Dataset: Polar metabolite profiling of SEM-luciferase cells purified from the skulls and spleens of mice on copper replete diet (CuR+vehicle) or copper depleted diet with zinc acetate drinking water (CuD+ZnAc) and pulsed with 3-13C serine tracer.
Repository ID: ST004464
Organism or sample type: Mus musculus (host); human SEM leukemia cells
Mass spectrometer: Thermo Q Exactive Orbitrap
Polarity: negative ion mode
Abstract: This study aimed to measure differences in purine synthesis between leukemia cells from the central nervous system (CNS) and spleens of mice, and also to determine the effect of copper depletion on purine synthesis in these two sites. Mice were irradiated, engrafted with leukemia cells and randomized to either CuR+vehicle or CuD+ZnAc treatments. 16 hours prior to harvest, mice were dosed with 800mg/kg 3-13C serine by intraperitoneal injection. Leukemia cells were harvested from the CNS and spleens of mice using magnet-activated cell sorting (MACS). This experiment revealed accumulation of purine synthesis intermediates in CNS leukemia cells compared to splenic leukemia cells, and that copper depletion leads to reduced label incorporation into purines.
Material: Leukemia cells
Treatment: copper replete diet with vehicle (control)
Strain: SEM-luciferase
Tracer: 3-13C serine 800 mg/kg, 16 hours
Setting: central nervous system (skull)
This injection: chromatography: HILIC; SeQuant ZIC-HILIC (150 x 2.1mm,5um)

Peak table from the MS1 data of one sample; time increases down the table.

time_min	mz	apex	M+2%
10.21	391.090	3.6e5	-
10.21	213.041	3.6e5	-
10.21	338.990	2.9e5	-
10.21	321.002	2.8e5	-
10.21	138.002	2.5e5	-
10.23	386.018	8.5e5	-
10.23	380.066	7.3e5	-
10.23	249.062	5.0e5	-
10.23	396.973	3.1e5	-
10.23	537.055	2.9e5	-
10.23	260.126	2.7e5	-
10.23	182.014	2.4e5	-
10.23	263.041	2.2e5	-
10.23	219.969	1.6e5	-
10.25	393.013	1.4e6	-
10.25	389.019	5.8e5	-
10.25	277.038	5.6e5	-
10.25	493.066	3.5e5	-
10.25	125.036	3.0e5	-
10.25	511.076	2.8e5	-
10.25	101.061	2.5e5	-
10.25	91.022	1.8e5	-
10.27	135.023	6.2e5	-
10.27	203.068	6.0e5	-
10.27	467.087	3.2e5	-
10.27	130.040	2.7e5	-
10.27	866.130	2.3e5	-
10.27	468.040	2.0e5	-
10.27	337.332	1.6e5	-
10.29	377.014	3.1e6	-
10.29	197.978	1.2e6	-
10.29	197.996	1.1e6	-
10.29	135.025	8.0e5	-
10.29	952.056	6.5e5	-
10.29	653.078	4.6e5	-
10.29	449.154	2.3e5	-
10.29	298.158	2.1e5	-
10.30	289.034	1.7e6	-
10.30	88.988	1.5e6	-
10.30	326.975	5.4e5	-
10.30	744.989	4.4e5	-
10.30	304.992	2.9e5	-
10.30	269.213	2.2e5	-
10.32	157.015	1.1e6	-
10.32	226.997	3.0e5	-
10.32	168.044	2.1e5	-
10.34	307.049	1.0e6	-
10.34	279.054	8.1e5	-
10.34	437.020	4.6e5	-
10.36	228.997	1.4e6	-
10.36	217.036	1.4e6	-
10.36	112.988	1.2e6	-
10.36	135.035	1.2e6	-
10.36	89.006	4.9e5	-
10.36	483.045	4.7e5	-
10.36	261.026	3.3e5	-
10.36	285.481	3.0e5	-
10.36	115.077	2.9e5	-
10.36	105.758	2.6e5	-
10.36	335.018	2.5e5	-
10.38	155.000	3.4e6	-
10.38	285.050	1.6e6	-
10.38	625.953	1.4e6	-
10.38	535.039	1.3e6	-
10.38	278.953	7.9e5	-
10.38	689.060	5.3e5	-
10.38	438.984	3.9e5	-
10.38	714.015	3.7e5	-
10.38	476.075	3.6e5	-
10.38	267.016	3.0e5	-
10.38	278.058	2.9e5	-
10.38	280.451	2.8e5	-
10.38	113.036	1.9e5	-
10.40	603.968	3.1e6	9
10.40	415.038	1.8e6	-
10.40	527.957	1.7e6	33
10.40	477.071	1.1e6	-
10.40	264.474	7.6e5	-
10.40	737.000	1.8e5	-
10.42	252.491	2.9e6	-
10.42	516.974	2.0e6	-
10.42	72.993	1.1e6	-
10.42	284.979	8.2e5	-
10.42	153.991	5.9e5	-
10.42	126.500	5.4e5	-
10.42	558.913	5.1e5	-
10.42	154.003	4.6e5	-
10.42	547.223	4.0e5	-
10.42	143.035	3.7e5	-
10.42	312.465	3.6e5	-
10.42	106.023	2.6e5	-
10.42	532.950	2.3e5	-
10.44	602.989	7.8e5	-
10.44	195.052	5.3e5	-
10.44	101.036	3.1e5	-
10.44	96.971	3.0e5	-
10.44	417.010	2.3e5	-
10.46	346.057	2.6e6	-
10.46	505.951	1.8e6	-
10.46	456.994	1.6e6	-
10.46	135.025	1.4e6	-
10.46	735.998	9.9e5	-
10.46	522.044	6.6e5	-
10.46	184.002	6.4e5	-
10.46	933.023	4.5e5	-
10.46	668.992	4.5e5	-
10.46	158.922	4.1e5	-
10.46	546.504	3.9e5	-
10.46	335.044	3.7e5	-
10.46	227.202	3.4e5	-
10.46	91.717	3.2e5	-
10.46	505.690	3.1e5	-
10.46	311.063	3.1e5	-
10.46	134.989	2.9e5	-
10.46	183.007	2.1e5	-
10.48	158.926	2.0e6	-
10.48	319.045	8.2e5	-
10.48	453.022	7.3e5	-
10.48	392.905	4.5e5	-
10.48	264.479	2.6e5	-
10.48	207.051	2.3e5	-
10.48	182.997	2.2e5	-
10.48	78.960	2.0e5	-
10.50	80.965	2.0e6	-
10.50	380.038	5.2e5	-
10.50	565.960	2.6e5	-
10.50	441.000	2.4e5	-
10.52	378.038	1.1e6	-
10.52	304.983	1.0e6	-
10.52	189.052	9.5e5	-
10.52	533.207	7.6e5	-
10.52	519.192	6.1e5	-
10.52	347.061	4.8e5	-
10.52	172.959	4.5e5	-
10.52	153.020	3.7e5	-
10.52	407.085	3.3e5	-
10.52	690.062	1.8e5	-
10.53	152.989	2.4e6	-
10.53	909.997	1.4e6	-
10.53	243.015	1.1e6	-
10.53	543.945	8.0e5	-
10.53	221.083	5.4e5	-
10.53	732.052	4.7e5	-
10.53	469.972	4.2e5	-
10.53	216.951	3.1e5	-
10.53	277.944	3.0e5	-
10.53	235.047	2.9e5	-
10.53	306.052	2.7e5	-
10.53	210.983	2.7e5	-
10.53	281.250	2.6e5	-
10.53	115.077	2.5e5	-
10.53	136.054	2.5e5	-
10.53	154.994	2.4e5	-
10.53	156.013	2.1e5	-
10.53	229.987	2.0e5	-
10.53	171.140	1.9e5	-
10.53	148.044	1.6e5	-
10.55	379.034	4.3e6	-
10.55	587.033	1.2e6	-
10.55	170.959	9.0e5	-
10.55	368.010	6.0e5	-
10.55	500.974	4.7e5	-
10.55	166.055	4.4e5	-
10.55	125.036	2.7e5	-
10.55	183.030	2.3e5	-
10.57	289.116	1.9e6	-
10.57	175.036	1.8e6	-
10.57	359.991	1.3e6	-
10.57	869.054	1.1e6	-
10.57	417.024	9.7e5	-
10.57	570.076	7.6e5	-
10.57	290.969	5.0e5	-
10.57	568.058	4.5e5	-
10.57	459.907	4.2e5	-
10.57	424.078	4.0e5	-
10.57	294.016	3.7e5	-
10.57	928.111	2.6e5	-
10.57	224.057	2.6e5	-
10.57	82.030	2.5e5	-
10.57	335.017	2.4e5	-
10.57	603.992	1.9e5	-
10.59	180.522	1.7e6	-
10.59	280.024	4.2e5	-
10.59	182.976	2.8e5	-
10.59	217.959	1.7e5	-
10.61	323.030	4.3e6	-
10.61	267.037	5.9e5	-
10.61	744.086	3.4e5	-
10.61	725.113	2.8e5	-
10.61	185.969	2.3e5	-
10.61	173.082	2.1e5	-
10.61	113.036	1.8e5	-
10.61	440.953	1.6e5	-
10.63	424.979	1.4e6	-
10.63	154.015	1.0e6	-
10.63	384.034	8.0e5	-
10.63	424.043	7.5e5	-
10.63	766.059	7.5e5	-
10.63	282.085	7.0e5	-
10.63	807.003	4.7e5	-
10.63	338.990	3.8e5	-
10.63	522.956	3.1e5	-
10.63	426.042	2.9e5	-
10.63	240.052	2.3e5	-
10.63	461.905	2.2e5	-
10.63	138.002	2.2e5	-
10.63	327.181	2.2e5	-
10.63	604.072	1.8e5	-
10.65	308.979	2.7e6	-
10.65	405.001	1.6e6	-
10.65	353.010	1.5e6	-
10.65	309.048	1.4e6	-
10.65	200.994	9.5e5	-
10.65	460.030	8.1e5	-
10.65	272.001	6.6e5	-
10.65	168.985	6.5e5	-
10.65	371.540	4.2e5	-
10.65	868.301	3.7e5	-
10.65	164.029	3.4e5	-
10.65	449.038	3.2e5	-
10.65	435.080	2.1e5	-
10.65	569.019	1.8e5	-
10.67	88.041	1.9e6	-
10.67	372.005	8.3e5	-
10.67	229.013	3.4e5	-
10.67	254.992	3.4e5	-
10.67	178.993	3.3e5	-
10.67	175.017	3.2e5	-
10.67	161.994	2.3e5	-
10.67	157.051	1.5e5	-
10.69	211.002	1.0e6	-
10.69	364.043	7.6e5	-
10.69	154.004	5.7e5	-
10.69	183.013	3.1e5	-
10.69	262.995	2.7e5	-
10.69	262.019	2.1e5	-
10.69	493.066	2.0e5	-
10.71	80.965	2.2e6	-
10.71	154.015	1.3e6	-
10.71	197.996	1.2e6	-
10.71	362.995	4.5e5	-
10.71	426.939	3.7e5	-
10.71	396.973	3.3e5	-
10.71	158.010	3.2e5	-
10.71	354.014	2.7e5	-
10.71	152.996	2.6e5	-
10.71	197.019	2.6e5	-
10.71	298.158	1.9e5	-
10.73	197.978	1.5e6	-
10.73	203.104	1.2e6	-
10.73	261.967	8.7e5	-
10.73	461.059	7.4e5	-
10.73	536.070	6.3e5	-
10.73	353.054	4.2e5	-
10.73	281.052	3.8e5	-
10.73	767.253	3.3e5	-
10.73	144.997	2.9e5	-
10.73	309.983	2.4e5	-
10.73	869.304	1.9e5	-
10.75	197.984	2.7e6	-
10.75	383.048	2.7e5	-
10.75	128.010	2.4e5	-
10.75	409.033	2.2e5	-
10.75	189.041	2.0e5	-
10.75	260.993	1.7e5	-
10.75	437.020	1.5e5	-
10.77	276.988	2.6e5	-
10.77	100.004	2.1e5	-
10.77	265.149	2.1e5	-
10.77	291.037	2.1e5	-
10.77	326.975	2.0e5	-
10.77	180.031	1.8e5	-
10.78	259.023	1.8e6	-
10.78	286.920	1.5e6	-
10.78	263.042	3.4e5	-
10.78	233.031	2.6e5	-
10.78	495.082	2.1e5	-
10.78	299.881	2.0e5	-
10.78	101.036	2.0e5	-
10.80	127.004	3.3e6	-
10.80	152.989	2.4e6	-
10.80	379.090	6.2e5	-
10.80	299.042	4.7e5	-
10.80	118.952	3.6e5	-
10.80	175.017	3.5e5	-
10.80	343.025	3.1e5	-
10.80	247.047	2.9e5	-
10.80	243.045	2.6e5	-
10.80	317.100	2.2e5	-
10.80	157.026	1.9e5	-
10.80	171.103	1.9e5	-
10.82	451.075	6.4e5	-
10.82	357.048	3.6e5	-
10.82	471.079	3.4e5	-
10.82	194.047	2.0e5	-
10.84	375.039	3.0e5	-
10.84	112.004	1.9e5	-
10.86	351.058	1.8e5	-
10.86	127.052	1.5e5	-
10.88	335.008	3.1e6	-
10.88	341.074	2.5e6	-
10.88	367.054	1.7e6	-
10.88	245.031	1.6e6	-
10.88	319.013	8.2e5	-
10.88	241.060	7.9e5	-
10.88	334.011	7.5e5	-
10.88	153.991	7.5e5	-
10.88	154.006	5.7e5	-
10.88	186.047	4.0e5	-
10.88	539.071	3.3e5	-
10.88	302.021	3.1e5	-
10.88	465.090	2.8e5	-
10.88	197.971	2.7e5	-
10.88	232.011	2.6e5	-
10.88	365.019	2.0e5	-
10.88	203.057	2.0e5	-
10.88	214.001	1.9e5	-
10.88	521.061	1.8e5	-
10.88	206.031	1.8e5	-
10.90	291.017	2.4e5	-
10.90	395.084	2.2e5	-
10.90	98.974	1.4e5	-
10.92	425.083	1.2e6	16
10.92	263.023	3.0e5	-
10.92	429.089	2.6e5	-
10.92	160.026	1.4e5	-
10.92	94.030	1.4e5	-
10.94	149.010	1.9e6	-
10.94	303.018	1.2e6	-
10.94	275.089	1.0e6	-
10.94	742.074	9.5e5	-
10.94	295.032	5.4e5	-
10.94	349.056	5.1e5	-
10.94	309.508	4.6e5	-
10.94	246.991	2.9e5	-
10.94	173.082	2.1e5	-
10.94	273.026	1.5e5	-
10.96	117.020	2.1e6	-
10.96	288.918	7.7e5	-
10.96	235.047	5.1e5	-
10.96	318.096	3.8e5	-
10.96	108.022	2.3e5	-
10.96	394.993	1.7e5	-
10.98	337.023	5.0e5	-
10.98	266.090	2.0e5	-
10.98	318.016	1.8e5	-
11.00	275.042	9.0e5	-
11.00	323.063	4.9e5	-
11.00	154.010	1.4e5	-
11.02	303.084	2.0e6	-
11.02	206.968	3.9e5	-
11.02	201.005	2.5e5	-
11.02	187.062	2.4e5	-
11.02	156.013	2.4e5	-
11.02	241.036	2.4e5	-
11.02	166.976	2.0e5	-
11.02	588.006	1.9e5	-
11.02	183.030	1.8e5	-
11.02	370.980	1.7e5	-
11.02	171.140	1.6e5	-
11.02	177.020	1.5e5	-
11.03	322.046	1.7e6	-
11.03	265.057	8.5e5	-
11.03	423.995	6.9e5	-
11.03	343.033	6.4e5	-
11.03	408.061	5.1e5	-
11.03	189.505	4.9e5	-
11.03	377.015	4.2e5	-
11.03	213.041	3.9e5	-
11.03	505.066	3.5e5	-
11.03	580.960	3.2e5	-
11.03	197.914	3.0e5	-
11.03	259.047	2.7e5	-
11.03	513.092	2.4e5	-
11.03	260.126	2.4e5	-
11.03	407.064	2.3e5	-
11.03	101.061	1.9e5	-
11.03	200.502	1.6e5	-
11.05	285.026	9.3e5	-
11.05	153.991	8.3e5	-
11.05	285.074	6.0e5	-
11.05	523.076	4.9e5	-
11.05	313.021	4.3e5	-
11.05	541.087	3.6e5	-
11.05	109.041	3.6e5	-
11.05	170.010	2.9e5	-
11.05	231.052	2.7e5	-
11.05	295.068	2.2e5	-
11.05	129.056	2.1e5	-
11.05	288.133	2.0e5	-
11.05	242.115	1.8e5	-
11.05	144.067	1.8e5	-
11.05	261.074	1.8e5	-
11.05	485.097	1.7e5	-
11.05	426.041	1.5e5	-
11.07	88.988	3.3e6	-
11.07	249.062	3.3e5	-
11.07	130.040	2.4e5	-
11.07	385.064	2.4e5	-
11.07	287.923	2.3e5	-
